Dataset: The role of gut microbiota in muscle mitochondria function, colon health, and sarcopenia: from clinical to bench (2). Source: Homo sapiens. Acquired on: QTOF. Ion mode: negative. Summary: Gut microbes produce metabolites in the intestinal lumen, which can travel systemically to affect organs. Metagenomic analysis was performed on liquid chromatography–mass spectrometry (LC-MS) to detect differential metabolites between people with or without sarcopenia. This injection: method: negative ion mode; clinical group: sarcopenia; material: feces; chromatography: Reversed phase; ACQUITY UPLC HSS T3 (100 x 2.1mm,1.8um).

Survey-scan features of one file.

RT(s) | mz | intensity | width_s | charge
479 | 241.217 | 1.6e3 | 6 | 1
479 | 438.262 | 6.0e4 | 4 | 1
479 | 453.231 | 1.1e4 | 5 | 1
479 | 485.326 | 8.4e3 | 3 | 1
479 | 538.187 | 1.8e3 | 5 | 1
479 | 877.528 | 1.7e3 | 3 | 1
480 | 335.091 | 2.1e3 | 3 | -
481 | 450.261 | 2.3e3 | 4 | 1
482 | 79.958 | 2.3e3 | 132 | -
483 | 563.266 | 3.7e3 | 4 | 1
484 | 245.895 | 2.1e3 | 21 | -
485 | 209.949 | 5.1e3 | 5 | -
486 | 243.899 | 5.5e3 | 25 | -
487 | 499.308 | 1.6e3 | 11 | 1
488 | 241.216 | 2.5e3 | 4 | 1
488 | 523.238 | 1.9e3 | 4 | 1
489 | 438.262 | 1.3e5 | 4 | 1
489 | 877.530 | 1.0e4 | 3 | 1
489 | 538.186 | 4.4e3 | 4 | 1
491 | 548.321 | 1.6e3 | 4 | 1
492 | 485.326 | 1.0e4 | 3 | 1
492 | 243.196 | 1.8e3 | 17 | -
493 | 209.949 | 2.4e3 | 4 | 1
494 | 351.086 | 3.8e3 | 3 | 1
494 | 455.246 | 1.1e4 | 5 | 1
494 | 185.154 | 1.7e3 | 17 | -
495 | 285.206 | 1.6e3 | 3 | -
496 | 449.242 | 1.8e3 | 5 | -
496 | 476.263 | 3.3e3 | 4 | 1
497 | 161.914 | 2.0e3 | 7 | -
497 | 783.578 | 3.1e5 | 3 | 1
497 | 391.285 | 1.4e5 | 5 | 1
497 | 427.262 | 1.1e5 | 4 | 1
497 | 491.210 | 9.1e4 | 3 | 1
497 | 454.280 | 2.6e4 | 4 | 1
497 | 805.557 | 6.2e3 | 3 | 1
498 | 61.989 | 1.5e4 | 6 | -
498 | 434.266 | 3.2e3 | 3 | 1
498 | 515.303 | 2.3e3 | 6 | 1
499 | 781.560 | 8.0e3 | 3 | 1
499 | 115.921 | 3.6e3 | 7 | -
500 | 489.195 | 3.5e3 | 2 | 1
500 | 536.261 | 3.8e4 | 3 | 1
500 | 425.245 | 9.0e3 | 3 | 1
501 | 436.337 | 1.5e5 | 4 | 1
501 | 499.332 | 7.4e4 | 3 | 1
501 | 873.679 | 2.1e4 | 3 | 1
501 | 389.269 | 1.4e4 | 3 | 1
501 | 452.264 | 6.4e3 | 3 | 1
501 | 472.312 | 3.2e3 | 3 | 1
501 | 521.313 | 1.8e3 | 4 | 1
501 | 550.328 | 2.4e3 | 4 | -
503 | 197.808 | 4.2e3 | 45 | -
503 | 551.303 | 1.3e4 | 5 | 1
505 | 487.341 | 3.2e3 | 3 | 1
507 | 185.154 | 1.8e3 | 17 | -
508 | 527.335 | 1.5e3 | 3 | 1
508 | 422.266 | 2.2e3 | 4 | 1
508 | 453.230 | 1.8e3 | 8 | 1
509 | 265.123 | 1.8e4 | 3 | 1
509 | 452.277 | 5.1e3 | 3 | 1
509 | 449.326 | 1.7e3 | 4 | 1
510 | 515.303 | 2.1e3 | 6 | -
511 | 243.196 | 2.4e3 | 16 | -
512 | 219.977 | 1.6e3 | 44 | -
513 | 217.003 | 2.0e3 | 39 | -
516 | 479.246 | 2.2e3 | 5 | 1
517 | 209.948 | 2.8e3 | 10 | -
521 | 452.278 | 5.2e4 | 3 | 1
521 | 905.560 | 2.1e3 | 3 | 1
521 | 255.232 | 1.6e3 | 4 | -
521 | 552.202 | 2.8e3 | 4 | 1
522 | 118.920 | 3.2e3 | 113 | -
522 | 311.222 | 2.6e3 | 3 | -
524 | 455.246 | 3.2e3 | 6 | 1
526 | 448.282 | 4.3e3 | 4 | 1
526 | 554.344 | 3.3e3 | 4 | 1
526 | 481.261 | 3.0e3 | 6 | 1
526 | 557.318 | 2.1e3 | 4 | 1
529 | 537.323 | 3.5e3 | 6 | 1
529 | 467.245 | 1.8e3 | 6 | 1
529 | 239.067 | 1.5e3 | 4 | -
529 | 245.895 | 1.4e3 | 35 | -
531 | 243.899 | 4.1e3 | 38 | -
532 | 209.948 | 2.3e3 | 13 | 1
539 | 478.292 | 2.1e3 | 4 | 1
541 | 436.282 | 4.4e3 | 4 | 1
542 | 199.170 | 1.6e3 | 39 | -
544 | 549.288 | 6.2e4 | 6 | 1
548 | 375.290 | 2.4e3 | 3 | 1
556 | 134.895 | 5.0e4 | 5 | 1
556 | 375.290 | 4.2e4 | 4 | 1
556 | 751.586 | 2.0e4 | 3 | 1
556 | 475.214 | 5.0e3 | 2 | 1
556 | 435.252 | 2.0e3 | 3 | 1
557 | 411.266 | 4.5e3 | 3 | 1
557 | 460.267 | 1.5e3 | 5 | 1
557 | 132.900 | 1.7e3 | 5 | -
563 | 243.899 | 2.2e3 | 18 | -
570 | 146.966 | 1.5e3 | 36 | -
572 | 211.170 | 6.9e3 | 3 | 1
574 | 199.170 | 2.2e3 | 3 | -
575 | 205.159 | 2.0e3 | 3 | 1
578 | 249.186 | 2.8e3 | 3 | 1
583 | 135.895 | 4.2e3 | 17 | -
584 | 569.256 | 2.0e4 | 3 | 1
584 | 939.668 | 1.7e3 | 3 | 1
584 | 116.929 | 6.9e4 | 122 | -
584 | 469.331 | 1.4e4 | 3 | 1
584 | 411.266 | 7.9e3 | 5 | 1
584 | 117.929 | 5.5e3 | 136 | -
584 | 161.914 | 4.1e3 | 5 | -
584 | 845.627 | 3.9e3 | 3 | 1
585 | 475.215 | 1.0e5 | 3 | 1
585 | 751.587 | 5.8e4 | 3 | 1
585 | 375.290 | 2.2e4 | 5 | 1
585 | 216.853 | 3.0e3 | 3 | 1
585 | 473.219 | 2.3e3 | 3 | 1
585 | 99.926 | 1.4e4 | 110 | 1
585 | 115.921 | 5.9e3 | 6 | -
585 | 435.310 | 3.9e3 | 7 | 1
585 | 114.934 | 2.3e3 | 149 | -
591 | 299.258 | 2.7e4 | 3 | 1
591 | 335.235 | 3.3e3 | 3 | 1
595 | 136.891 | 1.5e4 | 17 | 1
595 | 132.900 | 1.8e3 | 17 | -
596 | 134.894 | 5.6e4 | 5 | -
596 | 373.274 | 1.7e4 | 4 | 1
596 | 409.250 | 4.4e3 | 4 | 1
596 | 747.554 | 4.1e3 | 3 | 1
596 | 473.198 | 3.5e3 | 2 | 1
598 | 153.868 | 3.1e3 | 5 | -
598 | 155.865 | 2.3e3 | 9 | -
599 | 213.186 | 9.9e3 | 4 | 1
606 | 297.243 | 1.3e4 | 3 | 1
607 | 549.287 | 2.4e3 | 6 | 1
615 | 371.257 | 1.6e3 | 4 | 1
615 | 253.793 | 1.5e3 | 26 | -
625 | 301.216 | 1.4e3 | 4 | -
633 | 373.274 | 1.7e3 | 3 | 1
633 | 234.819 | 1.6e3 | 12 | -
637 | 283.263 | 3.6e3 | 12 | 1
657 | 241.216 | 1.8e3 | 4 | 1
658 | 115.921 | 7.9e3 | 37 | -
658 | 161.914 | 5.8e3 | 39 | -
658 | 234.819 | 1.7e3 | 29 | -
662 | 132.900 | 2.4e3 | 10 | -
663 | 134.894 | 7.7e4 | 9 | 1
663 | 114.949 | 1.4e3 | 11 | -
671 | 481.297 | 2.3e3 | 17 | -
672 | 982.987 | 1.9e3 | 609 | 1
693 | 134.894 | 3.7e4 | 6 | -
694 | 255.232 | 1.6e3 | 6 | -
695 | 362.939 | 4.7e3 | 200 | -
699 | 393.892 | 1.5e3 | 181 | -
701 | 378.917 | 2.4e3 | 141 | -
703 | 248.960 | 9.0e3 | 164 | -
709 | 281.248 | 2.7e3 | 13 | -
710 | 113.989 | 1.8e3 | 140 | -
711 | 1035.990 | 7.0e3 | 299 | -
714 | 68.996 | 9.0e3 | 187 | -
715 | 498.914 | 2.8e3 | 188 | 1
717 | 112.986 | 1.2e5 | 170 | -
718 | 1034.990 | 7.7e4 | 338 | -
718 | 154.973 | 6.4e3 | 191 | -
719 | 384.934 | 2.2e3 | 161 | -
724 | 116.929 | 1.0e5 | 2 | -
724 | 158.939 | 2.2e4 | 3 | 1
724 | 99.926 | 1.5e4 | 3 | 1
724 | 117.929 | 7.9e3 | 3 | -
724 | 114.934 | 3.5e3 | 2 | -
724 | 146.966 | 3.0e3 | 2 | -
724 | 118.927 | 2.3e3 | 2 | -
724 | 114.949 | 1.9e3 | 3 | -
725 | 61.989 | 2.3e3 | 2 | -
725 | 307.263 | 1.5e3 | 5 | -
725 | 143.991 | 3.2e3 | 2 | -
726 | 141.017 | 1.2e5 | 2 | 1
726 | 305.022 | 1.4e4 | 2 | -
726 | 387.025 | 1.3e4 | 2 | -
726 | 469.027 | 5.6e3 | 2 | -
726 | 194.988 | 2.2e3 | 3 | -
726 | 417.321 | 3.5e4 | 4 | 1
726 | 59.015 | 1.8e4 | 2 | -
726 | 223.020 | 7.5e3 | 2 | -
727 | 118.918 | 4.2e4 | 2 | -
727 | 102.923 | 1.9e3 | 2 | -
728 | 393.276 | 3.6e3 | 2 | 1
728 | 283.028 | 2.5e3 | 2 | -
728 | 201.025 | 2.8e4 | 3 | 1
728 | 299.005 | 3.7e3 | 9 | 1
728 | 441.017 | 1.6e3 | 2 | -
729 | 343.036 | 9.5e3 | 2 | 1
729 | 501.024 | 1.7e3 | 2 | 1
729 | 359.014 | 1.6e4 | 3 | 1
729 | 517.002 | 4.4e3 | 3 | 1
729 | 456.994 | 3.0e3 | 6 | 1
729 | 674.991 | 1.4e3 | 3 | -
730 | 532.980 | 1.6e4 | 3 | 1
730 | 378.983 | 4.4e3 | 4 | 1
730 | 614.983 | 2.6e3 | 4 | 1
730 | 217.003 | 1.7e5 | 6 | 1
730 | 374.992 | 6.5e4 | 4 | 1
730 | 173.013 | 7.4e3 | 6 | 1
730 | 690.968 | 4.5e3 | 3 | 1
730 | 550.952 | 3.4e3 | 3 | 1
730 | 220.995 | 1.8e3 | 6 | -
730 | 772.970 | 1.4e3 | 4 | -
731 | 392.964 | 6.3e3 | 4 | 1
731 | 410.937 | 3.0e3 | 4 | 1
731 | 234.975 | 1.6e4 | 5 | -
731 | 236.971 | 5.2e3 | 6 | 1
734 | 980.013 | 2.2e3 | 13 | -
734 | 210.930 | 1.5e3 | 9 | -
737 | 219.978 | 2.7e3 | 10 | -
738 | 146.966 | 1.5e3 | 5 | -
740 | 192.958 | 2.7e3 | 9 | -
740 | 194.928 | 3.7e3 | 8 | -
740 | 177.913 | 1.6e3 | 3 | -
741 | 153.868 | 3.6e3 | 8 | -
741 | 255.821 | 2.8e3 | 2 | -
741 | 155.865 | 2.4e3 | 2 | -
741 | 257.819 | 2.1e3 | 2 | -
742 | 164.837 | 5.0e3 | 6 | -
743 | 197.808 | 4.5e4 | 5 | -
743 | 195.811 | 3.7e4 | 5 | -
743 | 199.805 | 1.9e4 | 5 | 1
743 | 160.842 | 1.8e4 | 19 | 1
743 | 134.894 | 4.4e3 | 11 | 1
743 | 114.934 | 3.4e3 | 13 | -
743 | 118.927 | 2.2e3 | 10 | -
743 | 170.884 | 1.5e3 | 10 | -
743 | 116.929 | 1.3e5 | 11 | -
743 | 99.926 | 1.8e4 | 12 | 1
743 | 117.929 | 9.3e3 | 12 | -
745 | 243.899 | 2.4e3 | 5 | -
745 | 225.926 | 2.0e3 | 15 | -
745 | 209.949 | 3.1e3 | 5 | 1
746 | 219.978 | 2.3e3 | 14 | -
754 | 143.865 | 1.6e3 | 17 | -
755 | 221.850 | 3.2e3 | 17 | -
756 | 219.852 | 3.7e3 | 17 | -
756 | 141.868 | 2.5e3 | 14 | -
760 | 197.903 | 1.4e3 | 38 | -
762 | 254.856 | 2.1e3 | 27 | -
762 | 254.949 | 2.0e3 | 27 | -
763 | 330.842 | 1.7e3 | 18 | -
763 | 232.874 | 3.0e3 | 18 | -
764 | 216.909 | 4.2e3 | 18 | -
764 | 97.960 | 3.7e3 | 19 | -
764 | 292.895 | 2.4e3 | 16 | -
764 | 194.928 | 7.0e3 | 24 | -
765 | 96.961 | 8.3e5 | 18 | -
765 | 98.957 | 2.3e4 | 17 | -
766 | 79.958 | 3.4e4 | 17 | -
766 | 151.887 | 1.7e3 | 21 | -
767 | 81.954 | 1.6e3 | 17 | -
771 | 247.839 | 4.5e3 | 23 | -
773 | 167.882 | 2.0e3 | 38 | -
